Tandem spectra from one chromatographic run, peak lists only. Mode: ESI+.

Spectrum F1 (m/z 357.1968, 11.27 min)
357.197=999  263.142=66  199.123=27  234.123=12  248.805=12  277.813=9  186.078=6

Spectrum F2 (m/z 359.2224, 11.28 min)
199.126=999  221.137=752  353.198=467  227.130=358  287.145=293  326.955=264  327.227=245  177.112=203  339.221=185  133.134=182  132.918=130  178.167=120  294.932=119

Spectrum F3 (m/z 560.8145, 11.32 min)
560.814=999  556.397=10  539.164=8

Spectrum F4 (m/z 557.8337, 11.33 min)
557.831=999  549.315=47  555.557=22  556.117=21  67.016=13  262.134=11  548.810=10  133.083=10  527.813=9  556.159=9  177.110=9  549.818=9  482.239=8  555.882=6

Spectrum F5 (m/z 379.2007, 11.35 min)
379.199=999  89.060=74  133.088=33  184.064=32  365.176=32  233.074=26  189.043=26  365.151=26  349.168=26  174.073=24  364.861=24  240.106=18  227.107=17  145.078=16  102.032=15  349.843=14  177.110=13  266.066=12

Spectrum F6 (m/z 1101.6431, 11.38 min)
1101.644=999  1100.133=55  1099.139=54  1099.341=54  1084.545=53  1096.596=53  1099.885=53  1098.669=53  922.258=52  1077.419=44  1098.500=27  672.650=22  1099.188=22  878.302=20  1100.049=14  391.193=11  1097.540=10  1099.252=8

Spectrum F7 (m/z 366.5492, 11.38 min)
177.113=999  170.099=930  254.139=615  133.084=615  199.127=598  276.158=598  210.117=414  170.213=406  74.068=357  260.120=316  134.090=163  265.168=130  221.135=94

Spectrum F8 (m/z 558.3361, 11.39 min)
558.336=999  549.320=52  133.087=42  549.820=26  89.063=15  240.121=13  536.302=13  179.123=13  451.262=12  240.146=12  528.329=11  117.088=11  177.114=10  185.129=8  549.198=8

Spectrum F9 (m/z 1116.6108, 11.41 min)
1116.610=999  1088.892=58  1114.959=58  1111.979=57  1114.431=57  1079.738=57  1114.752=53  1037.895=46  1114.696=46  1105.650=39  768.578=30  1114.134=24  765.574=23  1114.614=21  1114.856=9  1073.636=9  922.890=8  1115.064=8

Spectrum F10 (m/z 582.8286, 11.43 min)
582.828=999  576.095=9

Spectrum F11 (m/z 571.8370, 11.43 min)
571.837=999  89.060=27  177.111=20  133.086=16  232.131=13  276.158=11  298.166=10  210.118=8

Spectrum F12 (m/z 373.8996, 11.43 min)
373.899=999  221.141=80  177.113=75  89.060=34  133.087=34  265.165=29  243.156=28  199.130=26  287.175=17  124.081=16  331.211=16  345.756=16  367.896=15  146.095=12  155.099=11  159.102=11  131.070=9  235.817=7

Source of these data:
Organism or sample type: Mus musculus
Acquired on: 6545 Q-TOF LC/MS
Preparation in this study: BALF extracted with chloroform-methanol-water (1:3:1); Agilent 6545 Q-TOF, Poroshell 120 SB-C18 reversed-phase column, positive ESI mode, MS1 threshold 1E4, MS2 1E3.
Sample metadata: material: bronchoalveolar lavage fluid; health: ARDS; extract: chloroform-methanol-water (1:3:1); latitude and longitude as deposited: 40.00 N, 83.02 W; treatment: ARDS, engineered EVs (IL10)
Data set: Untargeted metabolomics of mice BALF (treatment of ARDS with EVs) (POS mode 1E4 1E3)
